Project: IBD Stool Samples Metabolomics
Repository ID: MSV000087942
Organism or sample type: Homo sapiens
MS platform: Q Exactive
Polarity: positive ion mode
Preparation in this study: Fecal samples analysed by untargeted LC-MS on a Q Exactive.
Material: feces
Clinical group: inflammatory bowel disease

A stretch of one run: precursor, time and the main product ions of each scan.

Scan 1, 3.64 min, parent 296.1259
[296.1261, 999] [91.8897, 125] [90.9769, 87] [87.0442, 68] [175.1120, 60]
[80.9479, 56] [232.9290, 52] [147.8344, 48] [121.1017, 47] [137.0965, 47]
[188.7960, 46] [243.8700, 46] [213.9541, 43] [99.0447, 43]

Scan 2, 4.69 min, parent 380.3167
[380.3164, 999] [91.8895, 127] [167.0946, 77] [52.0823, 40] [64.0814, 39]
